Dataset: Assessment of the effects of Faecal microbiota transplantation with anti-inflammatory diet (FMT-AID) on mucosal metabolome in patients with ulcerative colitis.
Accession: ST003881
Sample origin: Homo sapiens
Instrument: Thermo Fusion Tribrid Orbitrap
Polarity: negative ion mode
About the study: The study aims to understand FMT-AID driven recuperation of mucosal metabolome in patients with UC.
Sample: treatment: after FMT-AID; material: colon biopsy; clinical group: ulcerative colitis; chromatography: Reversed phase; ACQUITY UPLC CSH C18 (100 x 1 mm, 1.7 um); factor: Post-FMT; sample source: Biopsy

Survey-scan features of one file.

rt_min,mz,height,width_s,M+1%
9.27,365.1975,2.7e4,12,-
9.27,259.1554,2.4e4,10,-
9.27,195.8110,1.4e4,16,-
9.30,187.1340,2.3e5,7,10
9.30,437.2165,1.9e5,9,20
9.30,399.2032,1.8e5,7,-
9.30,380.2217,1.8e5,7,-
9.30,227.1290,1.6e5,9,10
9.30,431.2294,1.3e5,7,-
9.30,389.1745,3.5e4,7,-
9.30,279.1241,3.2e4,7,-
9.30,371.2445,2.8e4,19,-
9.30,412.1986,2.8e4,10,-
9.30,449.1284,2.7e4,10,-
9.30,435.2008,2.4e4,14,-
9.30,427.1879,2.1e4,7,-
9.30,307.0223,2.0e4,16,-
9.30,269.1762,1.7e4,31,-
9.30,519.2200,1.6e4,10,-
9.30,385.1795,1.6e4,7,-
9.33,407.2406,1.8e5,7,-
9.33,451.2323,1.4e5,12,23
9.33,294.1846,1.0e5,7,-
9.33,405.2057,8.5e4,12,24
9.33,304.2134,7.1e4,7,-
9.33,153.8685,2.8e4,17,-
9.33,132.9001,2.3e4,21,-
9.33,301.1661,2.2e4,19,-
9.33,155.8656,2.0e4,19,-
9.33,441.2034,1.6e4,9,-
9.36,658.1741,1.8e5,9,36
9.36,136.8916,1.4e5,51,-
9.36,682.1512,1.2e5,9,40
9.36,286.2028,1.1e5,12,-
9.36,650.1405,1.1e5,9,-
9.36,632.1744,1.1e5,9,-
9.36,432.2248,1.0e5,9,-
9.36,73.3521,9.8e4,9,-
9.36,728.1572,8.3e4,9,-
9.36,469.1545,6.3e4,12,24
9.36,419.2212,6.0e4,12,-
9.36,446.2405,5.0e4,9,-
9.36,429.2501,4.9e4,12,-
9.36,135.8947,4.7e4,51,-
9.36,750.1391,3.3e4,7,-
9.36,179.1078,3.1e4,7,-
9.36,271.1555,3.0e4,26,-
9.36,261.0243,2.6e4,65,-
9.36,309.1020,1.8e4,63,-
9.36,200.8589,1.8e4,43,-
9.36,245.1761,1.6e4,31,-
9.39,483.1702,2.1e5,7,-
9.39,487.1936,7.8e4,5,-
9.39,409.1773,7.4e4,5,-
9.39,177.0921,5.6e4,9,-
9.39,189.1285,5.3e4,7,-
9.39,327.2183,4.9e4,16,-
9.39,307.0286,4.6e4,93,-
9.39,397.2211,2.2e4,12,-
9.42,233.1185,1.5e5,7,-
9.42,394.2970,1.2e5,5,-
9.42,416.2302,6.1e4,7,-
9.42,335.2234,6.1e4,7,-
9.42,357.0623,6.1e4,19,-
9.42,293.1801,4.9e4,24,-
9.42,209.0820,4.1e4,7,-
9.42,464.1840,3.2e4,7,-
9.42,235.0979,2.2e4,14,-
9.42,301.2028,2.1e4,37,-
9.42,209.1184,1.8e4,10,-
9.42,297.0475,1.3e4,7,-
9.45,421.2222,8.0e4,5,-
9.45,389.2107,6.2e4,7,-
9.45,195.1028,5.6e4,9,-
9.45,239.0599,5.0e4,18,-
9.45,238.0724,2.3e4,11,-
9.48,187.0071,1.9e5,86,7
9.48,227.0483,1.7e5,7,-
9.48,223.1342,7.3e4,9,-
9.48,374.2589,6.4e4,7,-
9.48,267.1606,5.0e4,32,-
9.48,130.9470,4.6e4,14,-
9.48,330.1750,3.8e4,7,-
9.48,353.1973,3.7e4,7,-
9.48,131.9155,2.6e4,112,-
9.48,100.9354,2.0e4,33,-
9.48,307.1553,1.9e4,9,-
9.51,795.5049,1.7e5,7,-
9.51,686.4228,1.6e5,9,46
9.51,700.4383,1.5e5,9,42
9.51,256.1922,1.3e5,5,-
9.51,191.1078,1.3e5,9,-
9.51,672.4071,1.0e5,9,41
9.51,105.0626,9.1e4,7,-
9.51,714.4542,6.8e4,7,-
9.51,464.2773,6.8e4,9,-
9.51,116.9301,6.3e4,11,-
9.51,105.0638,5.7e4,7,-
9.51,390.2403,5.3e4,9,-
9.51,640.4015,4.7e4,9,-
